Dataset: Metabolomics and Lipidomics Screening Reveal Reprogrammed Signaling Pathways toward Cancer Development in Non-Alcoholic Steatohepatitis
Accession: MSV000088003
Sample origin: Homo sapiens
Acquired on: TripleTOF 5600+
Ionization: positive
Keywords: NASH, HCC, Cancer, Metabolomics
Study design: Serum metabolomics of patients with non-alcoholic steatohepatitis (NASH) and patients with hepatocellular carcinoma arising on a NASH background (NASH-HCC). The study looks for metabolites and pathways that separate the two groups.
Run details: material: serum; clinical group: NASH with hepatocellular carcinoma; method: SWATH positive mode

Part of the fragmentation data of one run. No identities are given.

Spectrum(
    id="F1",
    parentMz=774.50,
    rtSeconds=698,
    moz=[215.127,751.339,753.323,753.444,754.314,755.383,756.380,757.320,757.386,758.202,759.232,759.385,760.229,760.346,761.212,761.464,762.897,763.310,763.412,765.337,765.448,766.248,766.390,767.362,769.342,770.938,771.406,772.360],
    abundance=[0.18,0.12,0.12,0.11,0.22,1.00,0.27,0.10,0.25,0.11,0.30,0.14,0.13,0.09,0.16,0.10,0.09,0.22,0.10,0.12,0.14,0.10,0.11,0.22,0.21,0.14,0.10,0.10]
)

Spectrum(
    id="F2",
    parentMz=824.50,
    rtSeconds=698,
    moz=[187.145,215.139,328.225,343.209,344.211,355.073,427.292,800.415,801.407,802.400,802.485,807.364,811.415,813.318,814.355,817.469,818.482,819.193,821.389,822.481],
    abundance=[0.17,0.22,0.26,1.00,0.24,0.16,0.24,0.27,0.42,0.16,0.25,0.23,0.17,0.20,0.16,0.23,0.34,0.19,0.16,0.23]
)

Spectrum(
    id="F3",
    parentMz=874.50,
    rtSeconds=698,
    moz=[274.099,343.207,851.961,852.505,853.254,853.435,853.628,853.827,854.245,855.363,856.201,856.391,856.449,857.830,858.512,859.434,860.284,860.471,861.463,862.494,863.058,863.445,864.408,865.357,867.388,867.438,868.327,869.383],
    abundance=[0.44,0.58,0.32,0.41,0.53,0.66,0.41,0.52,0.35,0.67,0.35,0.55,0.46,0.35,0.36,0.62,0.66,0.60,0.43,1.00,0.35,0.64,0.37,0.68,0.32,0.64,0.36,0.55]
)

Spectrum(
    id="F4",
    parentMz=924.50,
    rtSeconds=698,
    moz=[274.093,810.303,901.420,902.506,903.475,905.492,905.755,906.529,907.242,907.331,907.547,907.756,908.498,909.120,909.934,910.553,911.907,912.416,912.538,913.544,914.510,915.116,915.440,920.549,921.442,922.002,922.396,922.529],
    abundance=[0.32,0.26,0.31,0.25,0.25,0.20,0.26,1.00,0.22,0.24,0.55,0.33,0.22,0.29,0.21,0.28,0.22,0.27,0.22,0.24,0.20,0.20,0.36,0.27,0.26,0.25,0.26,0.31]
)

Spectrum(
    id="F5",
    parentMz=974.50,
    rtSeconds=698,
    moz=[204.087,274.090,292.103,951.956,953.228,954.511,955.169,955.378,957.380,957.470,959.118,959.905,960.461,961.484,963.237,963.378,963.453,964.559,964.862,965.563,966.497,967.383,968.201,968.844,969.097,969.244,970.391,972.176],
    abundance=[0.42,1.00,0.71,0.36,0.35,0.38,0.47,0.32,0.47,0.31,0.41,0.35,0.52,0.56,0.38,0.53,0.32,0.30,0.44,0.62,0.44,0.43,0.32,0.52,0.50,0.43,0.30,0.68]
)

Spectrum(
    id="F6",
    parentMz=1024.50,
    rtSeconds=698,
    moz=[204.087,328.223,343.208,427.290,802.485,1002.216,1003.932,1005.835,1006.520,1010.281,1011.405,1015.460,1019.624],
    abundance=[0.21,0.22,1.00,0.29,0.23,0.25,0.24,0.22,0.42,0.45,0.25,0.34,0.23]
)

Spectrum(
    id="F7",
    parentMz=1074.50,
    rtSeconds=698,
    moz=[274.093,343.207,1056.039,1056.286,1056.541,1056.800,1057.058,1057.307,1057.557,1057.807,1058.052,1058.297,1058.560,1058.807,1059.042,1061.400,1062.292,1066.026,1066.293,1066.545,1066.796,1067.039,1067.292,1067.532,1068.039,1068.294,1072.301,1072.555],
    abundance=[0.39,0.42,0.20,0.31,0.39,0.74,0.94,0.93,1.00,0.62,0.42,0.33,0.23,0.30,0.20,0.19,0.20,0.30,0.26,0.46,0.38,0.37,0.29,0.25,0.24,0.21,0.23,0.22]
)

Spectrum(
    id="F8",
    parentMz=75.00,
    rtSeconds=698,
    moz=[50.016,53.002,53.039,55.017,55.054,56.010,58.065,59.049,59.435,60.046,60.078,60.270,61.028,61.037,63.023,65.039,69.045,70.067,72.079,73.044],
    abundance=[0.01,0.08,0.11,0.01,0.03,0.03,0.06,1.00,0.02,0.10,0.02,0.02,0.04,0.05,0.01,0.03,0.20,0.05,0.06,0.01]
)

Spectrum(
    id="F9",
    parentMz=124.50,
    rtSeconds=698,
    moz=[55.054,58.065,59.050,59.073,65.038,70.064,72.082,73.065,74.069,77.040,79.056,80.048,83.089,84.961,89.059,91.056,92.051,93.058,106.064,107.079,108.082,114.093,115.078,117.065,118.087,119.091,121.030,122.100],
    abundance=[0.09,0.37,0.42,0.12,0.13,0.09,0.15,0.32,0.07,0.08,0.08,0.09,0.11,0.10,0.12,0.11,0.08,0.16,0.08,0.09,0.17,0.16,0.10,0.08,1.00,0.16,0.19,0.21]
)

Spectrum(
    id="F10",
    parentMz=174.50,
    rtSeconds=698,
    moz=[67.051,73.065,77.039,84.956,89.059,91.052,93.068,105.068,115.050,123.112,130.066,133.069,133.097,135.046,135.100,137.096,143.075,146.093,149.021,150.025,158.096,159.065,162.113,163.038,163.118,164.133,171.103,171.151],
    abundance=[0.25,0.43,0.27,0.28,0.26,0.46,0.29,0.28,0.28,0.33,0.39,0.29,0.33,0.49,0.47,0.24,0.27,0.30,1.00,0.28,0.27,0.46,0.30,0.43,0.40,0.29,0.27,0.42]
)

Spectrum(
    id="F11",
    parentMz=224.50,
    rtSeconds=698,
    moz=[69.069,73.064,79.052,91.053,93.068,121.028,129.068,131.085,133.098,135.111,145.101,149.021,155.072,159.064,161.086,161.132,165.057,167.069,178.059,178.125,199.158,203.061,205.157,206.161,214.086,217.109,219.176,220.181],
    abundance=[0.18,0.16,0.15,0.15,0.22,0.16,0.28,0.14,0.19,0.17,0.14,1.00,0.15,0.35,0.17,0.15,0.21,0.19,0.15,0.15,0.19,0.16,0.93,0.30,0.17,0.19,0.17,0.43]
)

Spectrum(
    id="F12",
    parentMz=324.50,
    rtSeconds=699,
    moz=[85.029,182.119,212.097,213.105,226.075,227.118,229.100,240.094,241.099,242.100,243.161,255.115,256.118,275.107,283.111,284.113,287.105,289.121,297.155,301.124,302.124,302.236,303.238,307.129,314.237,315.138,316.141,321.136],
    abundance=[0.11,0.06,0.07,0.15,0.16,0.08,0.19,0.08,0.56,0.13,0.10,0.48,0.14,0.13,1.00,0.21,0.09,0.06,0.06,0.09,0.07,0.42,0.09,0.14,0.11,0.87,0.21,0.07]
)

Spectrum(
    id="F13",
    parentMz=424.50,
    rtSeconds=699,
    moz=[133.092,147.115,158.080,171.123,185.119,201.161,221.087,227.176,229.144,243.169,315.080,317.197,321.257,322.264,337.253,339.264,341.022,403.176,405.228,409.181,411.197,412.282,413.193,413.280,414.300,415.187,415.303,417.180],
    abundance=[0.04,0.04,0.05,0.04,0.06,0.04,0.04,0.04,0.09,0.05,0.04,0.05,0.12,0.04,0.04,0.21,0.05,0.05,0.05,0.08,0.04,0.05,0.04,0.06,1.00,0.10,0.33,0.13]
)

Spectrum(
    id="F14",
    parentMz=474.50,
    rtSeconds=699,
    moz=[207.031,221.083,243.137,307.241,335.235,341.016,342.019,353.247,371.260,410.273,428.280,429.091,430.293,445.119,446.123,446.288,447.118,447.292,448.302,453.195,454.295,455.283,459.165,464.299,465.299,466.307,470.268,471.146],
    abundance=[0.09,0.09,0.08,0.15,0.22,0.35,0.11,0.29,0.08,0.09,0.21,0.28,0.12,0.36,0.15,0.49,0.12,0.14,0.09,0.10,0.19,0.08,0.09,1.00,0.33,0.11,0.23,0.10]
)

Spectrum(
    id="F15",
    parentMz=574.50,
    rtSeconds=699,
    moz=[133.087,197.081,221.086,315.146,373.284,379.218,454.290,470.266,471.266,551.230,552.205,553.249,554.243,554.284,555.249,556.266,557.262,558.308,561.261,561.332,564.242,565.252,567.258,569.297,571.265,572.286],
    abundance=[0.11,0.33,0.14,0.12,0.12,0.22,0.12,0.36,0.13,0.21,0.12,0.20,0.13,0.12,1.00,0.33,0.36,0.34,0.21,0.12,0.16,0.13,0.18,0.19,0.12,0.34]
)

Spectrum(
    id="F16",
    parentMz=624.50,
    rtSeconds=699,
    moz=[180.103,355.072,355.263,357.183,358.187,373.275,391.286,414.301,415.303,585.333,601.302,602.313,602.364,603.325,604.324,605.328,606.195,606.331,607.326,608.353,609.358,610.188,610.362,611.188,612.195,613.186,613.345,617.340],
    abundance=[0.20,0.74,0.45,0.44,0.20,0.59,0.22,0.83,0.28,0.22,0.49,0.19,0.23,0.35,0.19,0.66,0.25,0.40,0.83,0.43,0.86,1.00,0.26,0.74,0.29,0.26,0.23,0.18]
)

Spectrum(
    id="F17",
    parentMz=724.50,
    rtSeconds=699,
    moz=[337.111,369.138,385.116,386.122,515.110,517.107,701.379,702.325,703.266,704.229,705.251,707.238,707.344,708.333,710.352,711.345,712.357,713.279,713.336,715.292,715.334,716.308,717.369,718.424,721.212,721.327,721.410,722.208],
    abundance=[0.19,0.34,0.69,0.16,0.33,0.17,0.16,0.16,0.25,0.15,0.16,0.20,0.29,0.27,0.16,0.87,0.45,0.23,0.32,0.17,0.20,0.36,0.20,0.18,1.00,0.31,0.16,0.36]
)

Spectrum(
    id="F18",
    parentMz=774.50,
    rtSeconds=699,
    moz=[751.182,751.342,753.364,754.316,754.370,755.378,756.382,757.385,757.459,758.223,758.423,759.238,759.421,760.208,761.437,762.448,763.318,764.118,764.347,765.341,765.423,767.354,767.396,767.588,769.361,770.237,771.415,772.407],
    abundance=[0.14,0.17,0.15,0.08,0.09,1.00,0.48,0.27,0.08,0.19,0.10,0.15,0.10,0.09,0.10,0.11,0.09,0.09,0.10,0.11,0.11,0.11,0.13,0.09,0.13,0.09,0.11,0.14]
)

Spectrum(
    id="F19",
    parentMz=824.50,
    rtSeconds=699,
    moz=[215.137,328.221,343.210,344.214,427.290,800.407,801.327,801.403,802.435,803.333,809.359,810.205,811.406,812.487,814.422,818.490,822.512],
    abundance=[0.27,0.22,1.00,0.21,0.19,0.40,0.17,0.22,0.20,0.22,0.18,0.17,0.21,0.17,0.21,0.29,0.48]
)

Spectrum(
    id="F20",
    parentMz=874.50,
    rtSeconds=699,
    moz=[274.096,343.208,850.757,853.013,853.435,853.634,853.841,855.266,856.443,857.416,858.880,860.433,860.501,861.255,861.449,862.497,863.496,864.517,865.810,865.943,866.387,867.375,867.464,868.131,868.484,869.229,870.422,871.406],
    abundance=[0.75,0.51,0.45,0.59,0.75,0.33,0.83,0.33,0.33,0.30,0.82,0.44,0.44,0.39,0.97,1.00,0.40,0.38,0.35,0.30,0.38,0.36,0.50,0.37,0.73,0.32,0.38,0.61]
)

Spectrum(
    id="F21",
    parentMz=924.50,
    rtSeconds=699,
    moz=[869.203,900.596,901.457,901.973,904.442,905.410,905.473,906.082,906.427,906.513,907.546,909.298,909.468,910.458,911.475,911.776,913.481,913.615,915.461,916.472,917.477,918.293,918.990,919.356,919.511,920.510,921.377,921.998],
    abundance=[0.21,0.31,0.35,0.39,0.23,0.33,0.30,0.28,0.45,1.00,0.63,0.43,0.35,0.23,0.33,0.32,0.27,0.22,0.34,0.37,0.24,0.31,0.44,0.36,0.29,0.29,0.28,0.36]
)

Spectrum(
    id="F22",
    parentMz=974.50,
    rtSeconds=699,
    moz=[204.082,274.091,292.105,951.392,951.566,951.836,953.522,955.051,955.572,956.526,957.366,959.452,961.482,961.957,963.254,963.364,963.435,964.324,964.849,965.366,966.566,967.015,967.344,968.360,968.614,969.235,971.502,972.490],
    abundance=[0.33,0.80,0.52,0.36,0.24,0.25,0.25,0.27,0.44,0.27,0.25,1.00,0.45,0.25,0.45,0.23,0.25,0.42,0.23,0.32,0.39,0.27,0.34,0.27,0.23,0.24,0.52,0.50]
)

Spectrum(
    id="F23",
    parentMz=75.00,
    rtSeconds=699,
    moz=[50.016,51.023,52.032,53.000,53.037,55.054,57.032,57.058,58.030,59.048,60.046,60.078,61.034,65.037,69.043,70.061,72.045,72.079,73.065],
    abundance=[0.03,0.02,0.02,0.13,0.04,0.10,0.02,0.02,0.02,1.00,0.09,0.08,0.07,0.01,0.20,0.11,0.03,0.06,0.01]
)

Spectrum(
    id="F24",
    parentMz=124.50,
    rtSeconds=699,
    moz=[53.036,55.053,58.064,59.048,59.071,65.038,67.041,72.081,73.062,77.036,79.053,81.067,83.086,91.051,93.052,100.072,106.062,108.080,109.010,109.072,111.078,112.894,114.091,118.085,119.088,120.081,121.027,122.095],
    abundance=[0.05,0.11,0.23,0.42,0.14,0.21,0.06,0.19,0.27,0.15,0.09,0.06,0.05,0.16,0.13,0.07,0.11,0.07,0.06,0.07,0.07,0.08,0.09,1.00,0.07,0.06,0.13,0.14]
)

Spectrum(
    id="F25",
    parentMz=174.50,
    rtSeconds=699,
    moz=[55.053,65.038,73.063,77.037,91.053,93.066,97.097,105.068,107.048,115.055,117.062,118.069,121.029,128.063,130.068,131.077,133.097,135.045,135.102,149.025,157.097,161.097,162.120,163.044,163.124,164.042,165.078,170.092],
    abundance=[0.23,0.25,0.41,0.28,0.26,0.34,0.23,0.30,0.22,0.27,0.29,0.23,0.22,0.24,0.25,0.38,0.26,0.63,0.49,1.00,0.24,0.34,0.37,0.25,0.33,0.25,0.28,0.23]
)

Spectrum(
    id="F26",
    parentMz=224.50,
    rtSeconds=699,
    moz=[77.039,91.055,93.070,119.087,129.070,141.004,141.078,145.102,149.025,159.066,165.056,167.072,173.084,175.149,177.128,195.106,203.065,205.160,206.163,207.107,207.169,209.158,211.073,214.092,215.102,217.110,219.180,220.183],
    abundance=[0.12,0.16,0.20,0.11,0.25,0.13,0.11,0.16,0.79,0.21,0.20,0.18,0.11,0.13,0.15,0.28,0.13,1.00,0.24,0.12,0.21,0.12,0.14,0.13,0.11,0.17,0.11,0.24]
)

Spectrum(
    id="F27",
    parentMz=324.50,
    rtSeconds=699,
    moz=[85.028,182.113,198.081,199.080,210.091,212.098,213.101,215.120,225.066,226.070,227.115,229.095,239.083,240.087,241.097,242.101,243.162,255.111,256.116,283.108,284.112,299.144,302.233,303.240,307.135,314.231,315.135,316.138],
    abundance=[0.27,0.11,0.10,0.08,0.09,0.11,0.19,0.08,0.09,0.22,0.15,0.32,0.12,0.20,0.87,0.12,0.11,0.53,0.12,1.00,0.22,0.09,0.52,0.15,0.10,0.12,0.93,0.16]
)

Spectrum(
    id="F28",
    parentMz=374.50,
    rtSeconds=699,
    moz=[73.046,129.052,133.084,149.021,199.921,215.121,229.143,267.002,281.053,337.115,341.092,353.089,355.069,355.147,355.266,356.073,357.063,357.141,359.151,363.192,365.167,366.207,367.190,367.261,369.142,370.148,371.100,372.102],
    abundance=[0.26,0.22,0.20,1.00,0.23,0.23,0.41,0.67,0.24,0.87,0.21,0.58,0.69,0.28,0.20,0.37,0.30,0.20,0.20,0.20,0.57,0.20,0.37,0.28,0.89,0.40,0.62,0.22]
)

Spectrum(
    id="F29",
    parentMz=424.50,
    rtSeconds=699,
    moz=[133.091,147.119,149.023,177.122,185.117,201.163,221.087,229.145,295.102,321.258,322.258,339.268,385.153,403.185,405.221,407.163,409.181,412.208,412.289,413.279,414.300,415.172,415.300,416.187,416.308,417.178,417.318,418.181],
    abundance=[0.05,0.04,0.05,0.05,0.10,0.05,0.04,0.07,0.04,0.12,0.04,0.17,0.05,0.08,0.06,0.05,0.04,0.04,0.04,0.05,1.00,0.06,0.38,0.05,0.07,0.12,0.04,0.07]
)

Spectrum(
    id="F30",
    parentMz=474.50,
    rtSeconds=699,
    moz=[147.065,207.036,221.084,243.140,307.242,335.238,341.014,342.023,343.017,353.248,369.125,371.259,410.275,428.282,429.091,430.089,430.299,445.118,446.127,446.293,447.122,447.304,448.301,454.302,464.304,465.305,469.218,470.267],
    abundance=[0.10,0.09,0.13,0.09,0.12,0.17,0.35,0.08,0.09,0.31,0.11,0.11,0.09,0.13,0.20,0.12,0.13,0.30,0.20,0.45,0.11,0.10,0.15,0.14,1.00,0.40,0.10,0.16]
)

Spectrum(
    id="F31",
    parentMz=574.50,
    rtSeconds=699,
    moz=[197.079,355.264,357.182,379.221,417.172,470.261,471.268,551.211,552.262,553.332,555.256,556.271,557.270,558.096,559.267,561.323,562.148,562.313,563.247,564.238,565.264,567.264,568.247,569.273,570.301,571.239,571.334,572.297],
    abundance=[0.50,0.21,0.21,0.23,0.19,0.35,0.29,0.21,0.35,0.37,1.00,0.44,0.29,0.24,0.46,0.23,0.34,0.22,0.32,0.20,0.28,0.30,0.20,0.48,0.26,0.45,0.29,0.30]
)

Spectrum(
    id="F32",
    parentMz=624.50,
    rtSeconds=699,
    moz=[180.100,355.068,355.262,356.069,357.178,373.271,414.295,415.308,601.298,602.318,603.311,604.329,605.327,606.190,606.334,607.323,608.198,608.340,609.357,610.178,610.364,611.184,611.349,612.187,612.340,613.184,613.373,622.321],
    abundance=[0.26,0.58,0.33,0.26,0.56,0.48,0.70,0.21,0.72,0.47,0.20,0.18,0.95,0.28,0.27,0.84,0.19,0.20,0.91,1.00,0.40,0.74,0.35,0.42,0.18,0.17,0.27,0.22]
)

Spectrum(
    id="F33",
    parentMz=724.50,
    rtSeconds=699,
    moz=[215.126,369.149,385.118,386.124,515.105,699.286,701.361,702.268,703.236,705.328,707.349,708.359,709.388,711.358,712.352,713.356,713.426,715.309,715.414,717.419,718.309,718.417,719.240,720.088,720.413,721.218,721.419,722.223],
    abundance=[0.35,0.41,0.68,0.26,0.39,0.30,0.30,0.54,0.39,0.27,0.30,0.30,0.32,1.00,0.56,0.25,0.25,0.33,0.23,0.24,0.40,0.38,0.27,0.25,0.48,0.96,0.26,0.51]
)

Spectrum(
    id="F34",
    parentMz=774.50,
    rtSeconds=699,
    moz=[215.127,739.402,751.352,753.431,754.352,754.438,755.286,755.377,756.387,757.410,758.222,758.411,759.230,759.410,760.218,761.365,761.446,762.457,763.415,764.266,764.460,765.328,766.232,767.363,769.321,769.393,771.379,772.410],
    abundance=[0.14,0.14,0.14,0.16,0.13,0.24,0.16,1.00,0.47,0.18,0.47,0.28,0.17,0.27,0.14,0.17,0.15,0.12,0.12,0.16,0.16,0.21,0.16,0.25,0.25,0.13,0.24,0.18]
)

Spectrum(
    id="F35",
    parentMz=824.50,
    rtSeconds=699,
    moz=[215.132,328.228,343.209,427.292,800.802,801.424,806.469,808.286,810.423,811.406,812.353,814.461,815.459,818.458,819.498,819.557,821.329,822.503,824.501],
    abundance=[0.23,0.19,0.73,0.15,0.17,0.36,0.24,0.16,0.17,0.18,0.17,0.24,0.15,0.28,0.24,0.17,0.19,1.00,0.36]
)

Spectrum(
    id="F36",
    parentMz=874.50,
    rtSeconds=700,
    moz=[274.096,343.207,850.446,851.445,853.089,853.425,853.488,854.036,854.243,854.425,854.600,855.232,855.325,855.433,856.417,857.361,857.831,859.232,861.334,862.502,863.528,865.380,866.261,866.438,867.454,868.461,869.371,869.431],
    abundance=[0.78,0.41,0.50,0.38,0.38,0.78,0.34,0.48,0.42,0.42,0.48,0.50,0.38,0.44,0.48,0.84,0.46,0.40,0.44,1.00,0.54,0.62,0.38,0.46,0.44,0.62,0.44,0.44]
)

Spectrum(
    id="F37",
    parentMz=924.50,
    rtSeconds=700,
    moz=[366.148,901.342,902.003,903.458,905.432,905.516,905.846,906.041,906.252,906.517,906.858,907.464,908.250,908.499,909.505,909.918,910.430,911.473,912.461,913.851,914.283,915.377,915.519,917.942,919.130,920.476,920.556,921.424],
    abundance=[0.50,0.48,0.73,0.72,0.54,0.64,0.48,0.48,1.00,0.81,0.48,0.46,0.54,0.70,0.56,0.43,0.54,0.46,0.54,0.65,0.48,0.65,0.76,0.43,0.46,0.74,0.73,0.92]
)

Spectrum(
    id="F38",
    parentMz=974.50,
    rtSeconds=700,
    moz=[204.086,274.090,292.098,951.022,951.558,952.488,953.863,954.525,955.372,955.474,958.456,959.665,960.598,961.452,962.970,963.099,963.238,963.518,964.588,966.540,969.111,969.236,969.409,969.540,969.655,971.478,972.371,972.491],
    abundance=[0.27,1.00,0.54,0.29,0.32,0.31,0.26,0.44,0.25,0.36,0.35,0.34,0.42,0.31,0.24,0.32,0.28,0.28,0.38,0.26,0.26,0.26,0.36,0.30,0.33,0.69,0.27,0.30]
)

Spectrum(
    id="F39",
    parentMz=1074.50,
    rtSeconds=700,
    moz=[274.090,292.106,343.205,1052.530,1055.049,1056.281,1056.534,1056.785,1057.051,1057.298,1057.554,1057.799,1058.049,1058.297,1058.552,1058.806,1059.043,1063.289,1066.037,1066.281,1066.540,1066.789,1067.049,1067.289,1067.532,1068.040,1068.289,1068.779],
    abundance=[0.56,0.34,0.68,0.25,0.27,0.39,0.48,0.88,0.81,1.00,0.98,0.57,0.62,0.47,0.41,0.33,0.30,0.27,0.47,0.26,0.49,0.49,0.53,0.25,0.26,0.31,0.36,0.28]
)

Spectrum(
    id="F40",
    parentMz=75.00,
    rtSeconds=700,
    moz=[51.022,53.001,53.037,55.052,56.049,58.063,59.047,60.047,60.081,61.026,62.928,65.038,69.043,70.062,72.077,72.935],
    abundance=[0.10,0.08,0.14,0.03,0.04,0.07,1.00,0.07,0.13,0.12,0.02,0.06,0.18,0.13,0.06,0.01]
)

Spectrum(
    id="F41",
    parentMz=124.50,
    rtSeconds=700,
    moz=[55.055,58.065,59.050,59.073,61.029,65.039,67.053,69.072,70.068,72.082,73.067,77.038,81.069,84.961,91.053,92.050,93.057,100.076,106.065,107.042,107.077,114.092,117.064,118.086,119.090,120.081,121.027,122.093],
    abundance=[0.08,0.52,0.22,0.07,0.05,0.26,0.08,0.07,0.15,0.09,0.17,0.05,0.05,0.13,0.10,0.05,0.19,0.10,0.20,0.05,0.12,0.16,0.05,1.00,0.09,0.15,0.09,0.10]
)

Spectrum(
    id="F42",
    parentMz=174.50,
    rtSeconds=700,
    moz=[59.049,73.065,77.037,79.053,81.067,84.959,91.055,93.068,103.049,105.070,107.050,109.101,117.060,120.057,130.067,133.065,135.044,135.092,139.112,142.072,146.061,149.024,162.116,163.040,163.123,170.097,171.100,171.147],
    abundance=[0.22,0.27,0.32,0.23,0.23,0.29,0.28,0.34,0.35,0.26,0.22,0.24,0.33,0.24,0.39,0.56,0.43,0.44,0.39,0.27,0.25,1.00,0.36,0.59,0.27,0.27,0.48,0.24]
)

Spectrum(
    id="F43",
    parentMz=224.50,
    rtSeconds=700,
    moz=[73.064,91.055,93.069,119.087,129.068,131.086,141.005,145.104,149.024,150.026,159.065,161.136,165.056,167.072,177.057,177.126,178.132,205.160,206.161,207.174,209.095,209.154,214.090,217.108,219.179,220.185,221.160,222.113],
    abundance=[0.14,0.14,0.14,0.20,0.20,0.12,0.14,0.17,0.90,0.11,0.29,0.14,0.17,0.15,0.14,0.12,0.13,1.00,0.12,0.21,0.12,0.13,0.12,0.13,0.19,0.31,0.19,0.13]
)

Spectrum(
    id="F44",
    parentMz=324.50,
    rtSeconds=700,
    moz=[85.027,112.894,182.114,212.095,213.101,226.073,227.115,229.099,240.085,241.095,242.100,243.157,255.111,256.116,269.097,275.101,283.106,284.109,293.184,301.126,302.231,303.234,307.130,314.238,315.132,316.135,317.123,319.133],
    abundance=[0.23,0.08,0.06,0.09,0.11,0.16,0.15,0.21,0.20,0.67,0.11,0.13,0.49,0.08,0.07,0.11,1.00,0.21,0.06,0.10,0.62,0.16,0.11,0.10,0.94,0.24,0.07,0.06]
)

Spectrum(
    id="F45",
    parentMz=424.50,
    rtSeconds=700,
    moz=[133.100,149.020,175.146,185.122,207.032,221.087,229.145,255.204,295.103,321.259,339.268,369.125,402.156,403.174,405.170,405.232,409.187,410.116,411.181,412.283,413.179,413.220,414.303,415.198,415.306,416.307,417.184,419.200],
    abundance=[0.05,0.05,0.05,0.07,0.05,0.04,0.13,0.04,0.06,0.16,0.18,0.05,0.04,0.08,0.05,0.08,0.04,0.05,0.06,0.08,0.05,0.04,1.00,0.11,0.40,0.08,0.09,0.05]
)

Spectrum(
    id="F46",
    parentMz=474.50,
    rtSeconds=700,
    moz=[147.066,221.085,243.137,335.238,341.018,342.019,343.014,353.246,354.250,410.270,428.277,429.087,429.290,430.090,431.091,445.122,446.120,446.290,447.297,454.301,461.214,462.237,463.218,464.302,465.303,466.320,470.268,471.277],
    abundance=[0.13,0.12,0.13,0.24,0.45,0.15,0.14,0.31,0.12,0.11,0.25,0.32,0.12,0.14,0.12,0.39,0.22,0.50,0.14,0.18,0.15,0.13,0.13,1.00,0.42,0.12,0.22,0.11]
)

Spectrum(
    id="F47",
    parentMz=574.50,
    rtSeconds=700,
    moz=[197.082,379.213,384.202,414.299,454.300,470.267,551.224,551.307,553.233,553.284,554.245,555.261,556.277,557.255,559.290,560.270,561.299,562.291,563.250,564.295,564.359,565.264,567.249,568.365,569.260,569.325,571.275,572.264],
    abundance=[0.45,0.16,0.15,0.19,0.23,0.41,0.26,0.15,0.18,0.16,0.28,1.00,0.19,0.27,0.24,0.15,0.31,0.29,0.18,0.24,0.18,0.24,0.16,0.15,0.26,0.22,0.35,0.45]
)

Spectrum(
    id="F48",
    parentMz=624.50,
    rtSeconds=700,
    moz=[180.100,221.084,305.183,355.070,355.260,356.069,357.182,373.273,414.301,415.305,601.304,602.345,603.320,604.335,605.334,606.199,606.329,607.193,607.304,607.354,608.341,609.361,610.180,610.366,611.187,612.184,613.191,613.364],
    abundance=[0.28,0.22,0.23,0.65,0.43,0.26,0.48,0.60,0.79,0.30,0.51,0.26,0.50,0.29,0.76,0.22,0.32,0.21,0.24,0.37,0.44,0.94,1.00,0.37,0.56,0.50,0.29,0.42]
)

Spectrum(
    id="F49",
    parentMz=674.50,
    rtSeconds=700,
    moz=[333.142,429.085,448.311,629.228,642.355,651.316,652.312,653.322,655.381,656.293,657.247,657.359,658.391,659.264,659.390,660.376,661.284,662.253,663.300,664.315,665.319,666.275,667.323,668.315,669.304,669.372,671.298,672.347],
    abundance=[0.25,0.40,0.41,0.23,0.25,1.00,0.50,0.68,0.32,0.28,0.24,0.24,0.23,0.29,0.49,0.33,0.35,0.24,0.41,0.86,0.49,0.28,0.62,0.24,0.36,0.28,0.37,0.29]
)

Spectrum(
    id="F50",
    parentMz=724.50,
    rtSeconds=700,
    moz=[369.143,385.114,515.100,517.117,701.376,702.115,705.234,705.364,706.412,707.268,707.338,708.362,709.238,709.399,710.331,711.356,712.351,713.311,713.378,715.313,716.295,717.315,718.409,719.242,719.334,720.424,721.212,722.217],
    abundance=[0.25,0.64,0.23,0.19,0.20,0.14,0.30,0.20,0.17,0.18,0.30,0.26,0.16,0.16,0.16,0.52,0.35,0.24,0.18,0.36,0.21,0.21,0.28,0.13,0.18,0.27,1.00,0.37]
)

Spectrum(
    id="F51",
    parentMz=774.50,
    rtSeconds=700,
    moz=[215.125,411.164,751.333,752.288,752.456,753.233,753.306,753.379,755.377,756.388,757.386,757.440,758.218,759.231,759.384,760.248,762.253,763.352,764.351,764.449,765.431,767.208,768.198,768.402,768.455,769.352,769.448,770.368],
    abundance=[0.11,0.08,0.14,0.12,0.14,0.11,0.09,0.08,1.00,0.35,0.21,0.15,0.19,0.28,0.10,0.10,0.08,0.20,0.10,0.25,0.19,0.13,0.09,0.15,0.08,0.19,0.12,0.11]
)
